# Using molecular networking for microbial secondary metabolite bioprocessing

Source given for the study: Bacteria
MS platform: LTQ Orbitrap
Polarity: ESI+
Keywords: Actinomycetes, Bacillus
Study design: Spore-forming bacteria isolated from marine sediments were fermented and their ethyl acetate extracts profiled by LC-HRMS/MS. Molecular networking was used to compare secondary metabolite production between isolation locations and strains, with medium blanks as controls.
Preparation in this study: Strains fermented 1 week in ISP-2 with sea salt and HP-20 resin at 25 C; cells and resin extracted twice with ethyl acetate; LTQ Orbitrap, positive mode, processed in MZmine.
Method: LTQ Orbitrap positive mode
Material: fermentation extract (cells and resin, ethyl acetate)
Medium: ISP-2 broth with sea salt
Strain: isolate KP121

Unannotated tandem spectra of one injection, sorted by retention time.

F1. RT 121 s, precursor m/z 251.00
dominant (>50%) | 174.9923, 98.9844
minor (5-20%) | 204.1049

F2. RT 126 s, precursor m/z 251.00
dominant (>50%) | 174.9923, 98.9844
minor (5-20%) | 204.1045

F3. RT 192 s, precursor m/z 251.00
dominant (>50%) | 174.9922, 98.9843
minor (5-20%) | 204.0998

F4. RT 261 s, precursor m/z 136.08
dominant (>50%) | 119.0491
minor (5-20%) | 58.9554, 133.9630, 106.0800, 70.0626, 63.0462

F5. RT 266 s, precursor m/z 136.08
dominant (>50%) | 119.0492
minor (5-20%) | 66.9831, 91.0545, 122.1396, 110.0018, 73.0730, 61.8885, 53.9233, 103.8998

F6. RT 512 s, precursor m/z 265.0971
dominant (>50%) | 247.0861, 206.0835
minor (5-20%) | 207.0921, 248.0894, 235.0862, 219.0913
trace (<5%) | 204.0960

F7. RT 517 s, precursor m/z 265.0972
dominant (>50%) | 247.0861, 206.0834
minor (5-20%) | 207.0920, 248.0893, 247.2258, 235.0861, 204.0958, 219.0912
trace (<5%) | 246.1116

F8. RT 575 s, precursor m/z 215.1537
dominant (>50%) | 215.1538
major (20-50%) | 105.0698
minor (5-20%) | 111.0916, 174.1275
trace (<5%) | 204.0933

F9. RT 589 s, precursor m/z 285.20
dominant (>50%) | 222.9683
major (20-50%) | 186.9919
minor (5-20%) | 181.1333, 214.1462, 160.9764, 105.0698, 124.9998, 215.1545, 138.1151, 273.8180

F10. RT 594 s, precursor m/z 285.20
dominant (>50%) | 222.9684
major (20-50%) | 181.1333, 214.1462, 186.9919, 105.0699, 138.1151, 215.1544
minor (5-20%) | 160.9764, 244.1691, 124.9998

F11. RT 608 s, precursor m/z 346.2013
dominant (>50%) | 260.1639
major (20-50%) | 242.1534
minor (5-20%) | 216.1379, 328.1900, 261.1673, 200.1431

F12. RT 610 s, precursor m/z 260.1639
dominant (>50%) | 242.1534, 200.1431, 216.1379
major (20-50%) | 105.0698
minor (5-20%) | 204.0904, 176.1068, 202.1221
trace (<5%) | 224.1435

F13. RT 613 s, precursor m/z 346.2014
dominant (>50%) | 260.1639
major (20-50%) | 242.1535
minor (5-20%) | 216.1380, 328.1901, 261.1673, 200.1431

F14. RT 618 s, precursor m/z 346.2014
dominant (>50%) | 260.1639
major (20-50%) | 242.1535
minor (5-20%) | 261.1674, 216.1379, 328.1902, 200.1431, 273.8179
trace (<5%) | 204.0942

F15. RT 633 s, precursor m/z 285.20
dominant (>50%) | 222.9684
major (20-50%) | 186.9919
minor (5-20%) | 181.1333, 214.1463, 160.9763, 124.9997, 105.0698, 138.1151, 215.1544, 273.8180

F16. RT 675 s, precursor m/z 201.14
dominant (>50%) | 201.1381, 105.0698
minor (5-20%) | 97.0760
trace (<5%) | 110.0837

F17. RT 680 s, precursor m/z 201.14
dominant (>50%) | 105.0698, 201.1382
minor (5-20%) | 97.0760, 110.0839

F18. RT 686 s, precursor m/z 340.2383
dominant (>50%) | 201.1382
minor (5-20%) | 296.2116, 202.1417, 215.1540, 203.0700
trace (<5%) | 273.8179

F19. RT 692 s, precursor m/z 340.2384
dominant (>50%) | 201.1382
minor (5-20%) | 296.2115, 202.1416
trace (<5%) | 273.8180

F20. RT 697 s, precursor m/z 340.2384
dominant (>50%) | 201.1382
minor (5-20%) | 296.2114, 202.1415, 273.8178, 204.0987

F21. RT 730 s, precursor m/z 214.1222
dominant (>50%) | 105.0698, 204.0927
minor (5-20%) | 204.0081, 204.1778, 199.1993, 207.9170, 94.9424, 72.9668, 191.1793, 170.9574

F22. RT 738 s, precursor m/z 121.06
dominant (>50%) | 93.0697
major (20-50%) | 111.9787
minor (5-20%) | 113.8527, 98.9441

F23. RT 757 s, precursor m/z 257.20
dominant (>50%) | 257.2007
major (20-50%) | 105.0698, 153.1384
minor (5-20%) | 174.1275, 201.1383
trace (<5%) | 214.1224, 238.1223, 157.1011, 110.0838, 186.0912

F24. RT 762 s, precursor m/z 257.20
dominant (>50%) | 257.2006
major (20-50%) | 105.0698, 153.1384
minor (5-20%) | 174.1274, 201.1382
trace (<5%) | 157.1010, 110.0838, 214.1223, 103.0542, 204.0957

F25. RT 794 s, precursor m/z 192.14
dominant (>50%) | 192.1378, 105.0698, 174.1275

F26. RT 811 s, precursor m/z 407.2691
dominant (>50%) | 319.2165, 213.1385, 214.1466
major (20-50%) | 241.1696, 267.1852, 285.1957, 320.2199
minor (5-20%) | 318.1681, 260.1641, 303.2062

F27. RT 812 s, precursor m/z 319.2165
dominant (>50%) | 215.1543, 200.1308
major (20-50%) | 273.8182, 221.1152, 204.0976
minor (5-20%) | 105.0700, 214.1466, 220.1121, 276.1566, 204.1822

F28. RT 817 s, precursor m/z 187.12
dominant (>50%) | 187.1228
minor (5-20%) | 91.0541, 109.0761, 106.0077, 58.9938, 153.8200, 80.0539, 58.9727, 61.0194, 130.9303

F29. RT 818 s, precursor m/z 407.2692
dominant (>50%) | 318.1684, 319.2169, 213.1387, 214.1469
major (20-50%) | 241.1700, 267.1855, 285.1960, 221.1154, 319.1760, 317.1648

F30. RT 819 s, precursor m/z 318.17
dominant (>50%) | 221.1154, 220.1122
major (20-50%) | 273.8184
minor (5-20%) | 204.0956, 276.1578, 215.1541, 199.0946, 200.1309, 214.1054, 198.0920

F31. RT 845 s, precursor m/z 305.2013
dominant (>50%) | 201.1382, 105.0698
minor (5-20%) | 202.1416, 273.8177, 214.1463, 110.0838, 204.0936, 213.1383
trace (<5%) | 103.0542

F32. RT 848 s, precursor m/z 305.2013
dominant (>50%) | 201.1381
major (20-50%) | 105.0698
minor (5-20%) | 202.1416, 110.0838, 214.1462
trace (<5%) | 103.0542, 273.8179

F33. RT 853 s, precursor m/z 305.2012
dominant (>50%) | 201.1382
major (20-50%) | 105.0698
minor (5-20%) | 110.0838, 214.1462, 305.2007, 202.1415
trace (<5%) | 103.0542, 109.0760

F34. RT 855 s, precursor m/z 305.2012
dominant (>50%) | 201.1383
major (20-50%) | 105.0699, 305.2007
minor (5-20%) | 110.0838, 214.1463
trace (<5%) | 103.0543, 109.0760

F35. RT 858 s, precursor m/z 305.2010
dominant (>50%) | 201.1383
major (20-50%) | 105.0699
minor (5-20%) | 305.2008, 110.0839, 214.1463
trace (<5%) | 103.0543

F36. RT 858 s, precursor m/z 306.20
dominant (>50%) | 202.1416, 201.1383, 273.8180
major (20-50%) | 204.0949, 105.0699, 106.0732
minor (5-20%) | 110.0838, 204.0856, 284.0765, 252.1301

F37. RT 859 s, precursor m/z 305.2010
dominant (>50%) | 201.1383
major (20-50%) | 105.0698, 305.2006
minor (5-20%) | 110.0839, 202.1417, 214.1461
trace (<5%) | 103.0543

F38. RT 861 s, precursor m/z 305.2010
dominant (>50%) | 201.1383
major (20-50%) | 105.0699
minor (5-20%) | 305.2007, 110.0838, 214.1462
trace (<5%) | 103.0543

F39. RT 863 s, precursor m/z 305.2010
dominant (>50%) | 201.1383
major (20-50%) | 105.0698, 305.2007
minor (5-20%) | 110.0838, 214.1462, 202.1416
trace (<5%) | 103.0543

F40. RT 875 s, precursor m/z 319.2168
dominant (>50%) | 215.1539
major (20-50%) | 278.1897, 105.0698
minor (5-20%) | 216.1572, 319.2164, 279.1934, 228.1619, 204.0965
trace (<5%) | 273.8169

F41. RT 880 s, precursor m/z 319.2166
dominant (>50%) | 215.1539
major (20-50%) | 278.1896, 105.0698, 319.2164
minor (5-20%) | 228.1619
trace (<5%) | 124.0995

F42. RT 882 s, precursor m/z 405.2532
dominant (>50%) | 214.1467
minor (5-20%) | 215.1500, 318.2093

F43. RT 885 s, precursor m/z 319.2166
dominant (>50%) | 215.1537
major (20-50%) | 278.1896, 105.0698
minor (5-20%) | 319.2163, 228.1617
trace (<5%) | 124.0996, 216.1571

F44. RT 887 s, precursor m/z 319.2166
dominant (>50%) | 215.1538, 319.2164
major (20-50%) | 278.1898, 105.0699
minor (5-20%) | 228.1618
trace (<5%) | 124.0996, 103.0543

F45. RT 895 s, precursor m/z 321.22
dominant (>50%) | 216.1572, 321.2230, 279.1933, 215.1541
major (20-50%) | 105.0699, 106.0733
minor (5-20%) | 229.1651, 278.1900
trace (<5%) | 273.8180

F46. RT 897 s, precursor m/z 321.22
dominant (>50%) | 216.1572, 279.1932, 215.1541
major (20-50%) | 321.2231, 105.0699, 106.0733
minor (5-20%) | 278.1898, 229.1651
trace (<5%) | 273.8181, 103.0543

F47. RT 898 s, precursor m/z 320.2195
dominant (>50%) | 216.1573
major (20-50%) | 215.1541, 279.1935, 105.0699, 217.1606, 106.0733, 280.1967
minor (5-20%) | 273.8180, 204.0936, 320.2196

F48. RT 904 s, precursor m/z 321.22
dominant (>50%) | 216.1572, 321.2228, 215.1541, 279.1932
major (20-50%) | 105.0699, 106.0732
minor (5-20%) | 229.1652, 278.1901
trace (<5%) | 273.8179

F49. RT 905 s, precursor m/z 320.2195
dominant (>50%) | 216.1572
major (20-50%) | 215.1540, 279.1933, 217.1606, 105.0698, 280.1966, 273.8179, 106.0732
minor (5-20%) | 204.0913, 229.1652

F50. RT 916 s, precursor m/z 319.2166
dominant (>50%) | 215.1540, 319.2164
major (20-50%) | 278.1898, 105.0699
minor (5-20%) | 228.1619
trace (<5%) | 124.0996

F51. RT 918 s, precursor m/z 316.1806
dominant (>50%) | 225.1259, 212.1183
minor (5-20%) | 211.1105, 226.1293, 224.1183, 213.1214, 273.8182

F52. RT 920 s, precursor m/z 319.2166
dominant (>50%) | 215.1539
major (20-50%) | 278.1898, 105.0699
minor (5-20%) | 319.2164, 228.1618
trace (<5%) | 216.1573, 124.0995, 103.0543

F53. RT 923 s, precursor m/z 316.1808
dominant (>50%) | 225.1258, 212.1183
minor (5-20%) | 211.1105, 226.1293, 224.1183, 213.1215, 105.0701
trace (<5%) | 174.1279

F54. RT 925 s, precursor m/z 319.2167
dominant (>50%) | 215.1539
major (20-50%) | 278.1896, 105.0699, 319.2163
minor (5-20%) | 228.1617
trace (<5%) | 124.0996

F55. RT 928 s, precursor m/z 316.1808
dominant (>50%) | 225.1259, 212.1183
minor (5-20%) | 211.1104, 226.1293, 224.1184, 213.1215
trace (<5%) | 220.1120, 105.0700

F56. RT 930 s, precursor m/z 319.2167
dominant (>50%) | 215.1540, 319.2164
major (20-50%) | 278.1897, 105.0699
minor (5-20%) | 228.1618
trace (<5%) | 216.1574

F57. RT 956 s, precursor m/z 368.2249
dominant (>50%) | 263.1544
minor (5-20%) | 173.1076, 264.1569, 273.8188, 204.0909, 249.1388

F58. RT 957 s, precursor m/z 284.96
dominant (>50%) | 222.9689
major (20-50%) | 240.1384, 186.9923
minor (5-20%) | 160.9767, 125.0002, 242.1541, 273.8189, 204.0910

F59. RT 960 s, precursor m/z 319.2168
dominant (>50%) | 215.1540
major (20-50%) | 278.1897, 105.0699, 273.8180, 204.0899
minor (5-20%) | 192.1383, 216.1576, 319.2167, 228.1617, 284.0782

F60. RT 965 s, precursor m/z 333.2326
dominant (>50%) | 229.1696
major (20-50%) | 273.8201, 292.2052, 204.0885, 105.0699
minor (5-20%) | 230.1734, 254.9941, 284.0782, 333.2350, 264.1085
